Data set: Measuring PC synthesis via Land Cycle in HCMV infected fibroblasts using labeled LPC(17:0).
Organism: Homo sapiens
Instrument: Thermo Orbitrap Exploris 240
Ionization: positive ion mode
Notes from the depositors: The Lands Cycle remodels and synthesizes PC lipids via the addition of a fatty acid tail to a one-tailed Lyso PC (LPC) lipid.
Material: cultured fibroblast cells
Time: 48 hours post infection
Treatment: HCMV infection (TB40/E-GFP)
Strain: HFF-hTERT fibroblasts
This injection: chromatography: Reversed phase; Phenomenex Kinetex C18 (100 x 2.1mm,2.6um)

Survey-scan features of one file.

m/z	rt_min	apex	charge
209.2012	11.91	6.0e4	-
482.4285	11.91	5.9e4	-
780.5504	11.91	5.7e4	-
532.4481	11.91	5.2e4	-
1365.2186	11.93	3.3e5	1
700.6098	11.93	1.6e5	-
429.2400	11.93	1.0e5	-
225.1961	11.93	7.4e4	-
431.2427	11.93	7.3e4	-
399.3381	11.93	5.9e4	-
512.2641	11.93	5.2e4	-
1320.1581	11.94	5.0e5	1
1315.2029	11.94	4.7e5	1
762.7113	11.94	3.6e5	1
678.6176	11.94	3.2e5	1
683.5730	11.94	2.8e5	1
550.3526	11.94	1.4e5	-
1332.1582	11.94	1.2e5	1
1061.8497	11.94	8.5e4	-
626.2327	11.94	6.2e4	-
736.6958	11.96	6.6e5	1
687.5469	11.96	6.3e5	1
708.6645	11.96	5.5e5	1
1282.1424	11.96	3.6e5	1
1032.8939	11.96	3.5e5	1
748.6956	11.96	2.9e5	1
722.6801	11.96	1.8e5	1
693.6273	11.96	1.5e5	1
953.7556	11.96	1.5e5	1
1277.1873	11.96	1.5e5	-
739.5597	11.96	1.4e5	1
649.5911	11.96	1.2e5	1
756.5506	11.96	1.0e5	-
1323.8674	11.96	9.2e4	-
575.5031	11.96	7.2e4	-
462.2656	11.96	6.4e4	-
415.2115	11.96	6.0e4	-
607.4333	11.96	5.5e4	-
302.3052	11.96	5.2e4	-
916.8311	11.97	5.5e5	1
920.8625	11.97	4.6e5	1
841.7242	11.97	2.4e5	1
712.6958	11.97	2.1e5	1
972.8002	11.97	1.3e5	1
628.6023	11.97	1.1e5	-
410.3475	11.97	9.6e4	-
1056.8943	11.97	8.3e4	-
725.3653	11.97	7.1e4	-
299.0616	11.97	5.7e4	-
895.7135	11.98	4.6e5	1
464.3733	11.98	7.7e4	-
947.7275	11.98	7.0e4	-
409.1620	12.00	1.1e5	-
999.8191	12.00	6.0e4	-
906.2575	12.00	5.3e4	-
705.6366	12.00	5.2e4	-
1008.8940	12.01	4.9e5	1
945.7297	12.01	7.8e4	-
703.5844	12.01	6.0e4	-
709.5886	12.01	5.9e4	-
929.7552	12.02	2.9e5	1
994.8781	12.02	1.2e5	1
967.8505	12.02	7.9e4	-
1646.4470	12.04	1.5e5	1
1308.1588	12.04	7.8e4	1
998.8159	12.04	7.7e4	-
812.5404	12.04	6.3e4	-
718.6401	12.05	2.4e5	-
786.7116	12.05	2.1e5	-
737.5625	12.05	1.9e5	-
758.6801	12.05	1.7e5	-
675.5467	12.05	1.6e5	1
696.6647	12.05	1.5e5	1
1296.1582	12.05	1.4e5	1
724.6960	12.05	1.4e5	1
946.8788	12.08	6.4e5	1
812.7270	12.08	2.8e5	1
867.7398	12.08	2.7e5	1
763.5780	12.08	2.6e5	-
936.7996	12.08	1.0e5	1
1020.8938	12.08	9.1e4	1
929.8167	12.08	8.7e4	-
1334.1739	12.08	7.2e4	-
603.5343	12.08	6.6e4	-
768.7065	12.08	5.3e4	-
799.7149	12.08	5.3e4	-
921.7291	12.09	5.2e5	1
784.6957	12.09	2.1e5	1
769.6593	12.09	1.2e5	-
973.7424	12.09	9.4e4	1
467.2211	12.09	8.6e4	-
766.5794	12.09	7.5e4	-
700.2518	12.09	7.1e4	-
587.4557	12.09	6.1e4	-
955.7718	12.11	1.4e5	-
460.3057	12.11	9.3e4	-
952.8225	12.11	8.6e4	-
1361.3768	12.11	7.2e4	-
420.3447	12.11	5.6e4	-
894.8472	12.12	5.2e5	1
866.8156	12.12	3.5e5	1
974.8156	12.12	2.0e5	1
845.6981	12.12	1.8e5	1
880.8312	12.12	1.5e5	1
521.3664	12.12	8.1e4	-
371.3155	12.12	5.4e4	-
1058.9095	12.13	9.7e4	1
503.3560	12.13	6.7e4	-
956.7746	12.15	9.0e4	-
730.6489	12.15	8.6e4	-
1000.8316	12.15	5.7e4	-
973.8982	12.16	2.1e5	1
912.7998	12.16	1.8e5	1
719.6435	12.16	1.6e5	1
893.7553	12.16	1.1e5	-
704.6334	12.16	1.0e5	-
706.6491	12.16	1.0e5	-
996.8940	12.16	9.6e4	1
762.7113	12.17	7.0e5	1
734.6803	12.17	5.8e5	1
713.5627	12.17	5.1e5	1
685.5888	12.17	3.7e5	1
1372.1898	12.17	2.6e5	1
1368.2377	12.17	2.5e5	-
748.6956	12.17	1.8e5	-
1367.2337	12.17	1.8e5	-
774.7113	12.17	1.6e5	1
559.4934	12.17	5.4e4	-
871.7135	12.19	3.5e5	1
764.7284	12.19	2.9e5	1
675.6065	12.19	1.8e5	1
930.8623	12.19	8.8e4	-
1530.3408	12.19	7.2e4	1
940.7175	12.19	6.8e4	-
493.2583	12.19	6.0e4	-
680.6333	12.20	6.7e5	1
888.8000	12.20	6.0e5	1
1480.3256	12.20	3.4e5	1
906.8468	12.20	2.8e5	1
1947.7602	12.20	2.7e5	-
1310.1744	12.20	1.7e5	1
938.8154	12.20	1.6e5	-
551.5031	12.20	1.2e5	-
678.3632	12.20	7.2e4	-
484.1553	12.20	5.2e4	-
1891.7866	12.22	6.7e5	1
1351.2966	12.22	6.4e5	1
1288.1317	12.22	2.7e5	1
1037.8497	12.22	1.7e5	1
1310.2528	12.22	1.7e5	-
908.8788	12.22	1.6e5	-
1337.2810	12.22	1.5e5	-
660.6137	12.22	8.6e4	-
467.1651	12.22	7.4e4	-
733.5548	12.22	6.5e4	-
420.2187	12.22	5.4e4	-
1343.2345	12.23	4.9e5	1
663.5472	12.23	4.6e5	1
1348.1894	12.23	3.7e5	1
880.8463	12.23	2.9e5	1
760.6954	12.23	2.8e5	-
698.6801	12.23	2.1e5	1
745.6598	12.23	1.6e5	-
715.5600	12.23	1.4e5	1
435.3216	12.23	9.5e4	-
279.0932	12.23	9.0e4	-
681.4827	12.23	8.5e4	-
720.4100	12.23	7.7e4	-
472.2174	12.23	7.3e4	-
788.7267	12.24	3.5e5	1
1922.7591	12.24	3.0e5	1
739.5782	12.24	2.1e5	1
939.8189	12.24	1.3e5	-
492.4259	12.24	1.0e5	-
1506.3402	12.26	2.0e5	1
1375.2083	12.26	1.6e5	-
769.6729	12.26	8.5e4	-
514.3947	12.26	8.3e4	-
897.7290	12.27	4.0e5	1
1948.7711	12.27	3.4e5	1
1276.1909	12.27	3.0e5	1
1369.2496	12.27	2.5e5	1
1721.4671	12.27	2.5e5	1
1943.8146	12.27	1.4e5	1
1000.8314	12.27	1.1e5	-
209.1172	12.28	5.7e5	-
682.6490	12.28	3.4e5	-
1532.3561	12.28	2.9e5	1
577.5186	12.28	2.8e5	1
1034.9095	12.28	2.5e5	1
732.5512	12.28	1.7e5	-
697.6507	12.28	1.5e5	-
949.7429	12.28	1.4e5	-
358.3679	12.28	1.1e5	-
245.2264	12.28	1.0e5	-
371.3155	12.28	7.2e4	-
724.6957	12.30	6.0e5	1
651.6069	12.30	5.7e5	1
243.2106	12.30	5.5e5	1
1340.1631	12.30	4.8e5	1
906.8618	12.30	4.7e5	-
287.2732	12.30	4.2e5	-
257.2263	12.30	3.6e5	-
259.2419	12.30	3.5e5	-
735.5591	12.30	2.7e5	1
313.2888	12.30	2.3e5	-
215.1793	12.30	2.3e5	-
803.5461	12.30	2.2e5	-
273.2576	12.30	2.1e5	-
229.1951	12.30	2.1e5	-
386.3781	12.30	1.9e5	-
630.4782	12.30	1.9e5	-
1058.9098	12.30	1.6e5	1
203.1793	12.30	1.6e5	-
219.2107	12.30	1.5e5	-
713.6476	12.30	1.3e5	-
201.1637	12.30	1.2e5	-
341.2686	12.30	1.0e5	-
642.3421	12.30	9.1e4	-
1403.3280	12.31	6.0e5	1
1392.1771	12.31	3.5e5	1
934.8949	12.31	2.8e5	-
233.2263	12.31	2.1e5	-
724.6593	12.31	2.1e5	-
603.5344	12.31	1.9e5	1
247.2419	12.31	1.7e5	-
809.5633	12.31	1.6e5	-
419.2621	12.31	1.5e5	-
217.1951	12.31	1.4e5	-
228.9654	12.31	1.3e5	-
537.5350	12.31	1.2e5	-
366.3728	12.31	1.2e5	-
625.2363	12.31	9.9e4	-
956.7747	12.31	9.3e4	-
928.8433	12.31	9.2e4	-
503.4135	12.31	7.8e4	-
907.8656	12.32	4.7e5	-
696.6473	12.32	4.6e5	-
758.5658	12.32	3.8e5	1
935.8972	12.32	2.9e5	1
922.8780	12.32	2.8e5	1
731.5472	12.32	2.5e5	-
1362.2843	12.32	1.9e5	-
699.2550	12.32	1.4e5	-
588.5104	12.32	1.3e5	-
687.1993	12.32	1.2e5	-
536.1651	12.32	1.0e5	-
1535.3675	12.32	7.1e4	-
1357.2500	12.34	4.5e5	1
1362.2058	12.34	2.2e5	1
1063.8653	12.34	2.2e5	1
909.8658	12.34	1.0e5	-
790.7424	12.35	5.8e5	1
711.6041	12.35	4.7e5	1
1307.2344	12.35	4.4e5	1
1558.3721	12.35	1.7e5	1
448.2693	12.35	1.3e5	-
1396.2692	12.35	8.7e4	-
665.4599	12.35	8.4e4	-
728.6666	12.35	7.9e4	-
490.3890	12.35	7.5e4	-
1312.1893	12.37	4.3e5	1
914.8151	12.37	3.0e5	1
931.7709	12.37	3.0e5	1
1345.2498	12.37	2.2e5	1
976.8314	12.37	2.1e5	1
923.7447	12.38	6.6e5	1
740.7276	12.38	4.9e5	1
814.7426	12.38	3.3e5	1
786.7110	12.38	3.2e5	1
656.6334	12.38	3.0e5	1
765.5936	12.38	2.8e5	-
1350.2051	12.38	2.0e5	1
771.6751	12.38	1.7e5	1
996.8939	12.38	1.7e5	1
726.7119	12.38	1.2e5	-
800.7269	12.38	1.1e5	-
931.8326	12.38	9.7e4	-
877.7241	12.38	9.6e4	-
489.4152	12.38	8.6e4	-
698.6801	12.38	6.6e4	-
647.5734	12.38	6.4e4	-
681.4828	12.38	6.0e4	-
948.8943	12.39	6.7e5	1
766.5968	12.39	2.3e5	-
1333.2489	12.39	1.4e5	1
906.8465	12.39	1.3e5	1
975.7585	12.39	1.1e5	-
856.7737	12.39	9.5e4	-
677.5624	12.39	9.5e4	-
803.7463	12.39	8.1e4	-
678.3632	12.39	6.8e4	-
1003.8501	12.39	6.6e4	-
869.7553	12.41	3.0e5	-
723.6043	12.41	1.3e5	-
399.3662	12.41	6.0e4	-
871.7581	12.42	8.1e4	-
736.6959	12.43	7.1e5	1
1376.2210	12.43	5.7e5	1
1371.2654	12.43	3.9e5	1
1036.9254	12.43	3.4e5	1
721.6597	12.43	2.5e5	1
957.7868	12.43	2.1e5	1
383.3672	12.43	1.6e5	-
649.5891	12.43	1.4e5	-
1022.9094	12.43	9.9e4	-
677.6223	12.43	9.4e4	-
784.5822	12.43	7.1e4	-
757.5627	12.43	6.7e4	-
1338.2050	12.45	2.9e5	1
776.7269	12.45	1.8e5	1
767.5911	12.45	1.2e5	1
708.6645	12.45	1.1e5	-
1089.8816	12.45	1.1e5	1
467.1652	12.45	7.0e4	-
882.7889	12.46	1.5e5	1
1364.2209	12.46	1.4e5	1
1360.2695	12.46	8.2e4	-
940.8317	12.48	1.8e5	1
968.7689	12.48	1.6e5	1
1052.8631	12.48	1.1e5	1
1794.4843	12.48	1.1e5	1
1318.1184	12.48	1.1e5	-
908.8042	12.48	1.1e5	1
732.6648	12.48	6.7e4	-
1024.9251	12.48	6.7e4	-
646.4733	12.48	5.9e4	-
887.7447	12.48	5.4e4	-
974.9102	12.49	5.9e5	1
903.7404	12.49	1.2e5	-
907.2579	12.49	8.2e4	-
908.2568	12.49	7.8e4	-
906.2577	12.49	6.4e4	-
911.7449	12.49	6.3e4	-
607.4333	12.49	6.0e4	-
895.7715	12.50	2.2e5	-
754.7436	12.50	1.9e5	1
670.6496	12.50	1.4e5	1
854.7737	12.52	6.2e5	1
775.6354	12.52	4.6e5	1
676.6078	12.52	2.6e5	-
979.8505	12.52	1.5e5	-
791.6094	12.52	1.2e5	1
840.7587	12.52	1.1e5	1
812.7272	12.52	8.3e4	1
371.3670	12.52	8.2e4	-
884.8050	12.52	5.4e4	-
873.7295	12.53	2.1e5	1
725.6993	12.53	7.6e4	-
922.8783	12.54	5.7e5	1
894.8470	12.54	3.9e5	1
908.8628	12.54	1.8e5	-
703.5780	12.54	1.8e5	1
998.9096	12.54	1.6e5	1
879.7405	12.54	1.1e5	-
1353.2255	12.54	7.3e4	-
420.2187	12.54	5.4e4	-
933.7866	12.56	3.3e5	1
971.8815	12.56	1.0e5	-
1390.2369	12.56	9.2e4	1
949.7609	12.56	7.6e4	-
1063.9448	12.56	6.4e4	-
415.2116	12.56	5.5e4	-
1428.2520	12.57	1.7e5	1
802.7428	12.57	1.3e5	-
921.7867	12.57	6.9e4	-
312.3260	12.57	6.0e4	-
973.7242	12.57	6.0e4	-
810.5982	12.57	5.9e4	-
741.5940	12.58	6.7e5	1
790.7426	12.58	5.8e5	1
762.7113	12.58	5.0e5	1
803.7459	12.58	1.1e5	-
1423.2956	12.58	1.0e5	1
703.6380	12.58	1.0e5	-
734.6805	12.58	7.1e4	-
277.1797	12.58	5.8e4	-
794.6105	12.58	5.7e4	-
1115.8971	12.58	5.4e4	-
978.8472	12.60	2.0e5	-
747.6753	12.60	1.9e5	-
776.7269	12.60	1.8e5	1
922.7897	12.60	6.7e4	-
935.8814	12.61	3.9e5	-
916.8312	12.61	2.9e5	1
906.8294	12.61	2.8e5	-
1001.9288	12.61	1.5e5	-
1317.1152	12.61	1.3e5	-
579.5345	12.61	1.1e5	-
951.7583	12.61	8.1e4	1
577.5189	12.61	7.9e4	-
880.7432	12.61	7.7e4	-
617.4659	12.61	5.8e4	-
968.7487	12.61	5.7e4	-
349.2948	12.61	5.2e4	-
899.7450	12.63	4.9e5	1
966.8472	12.63	1.0e5	1
713.6201	12.65	2.0e5	1
792.7575	12.65	1.9e5	1
209.1171	12.67	5.9e5	-
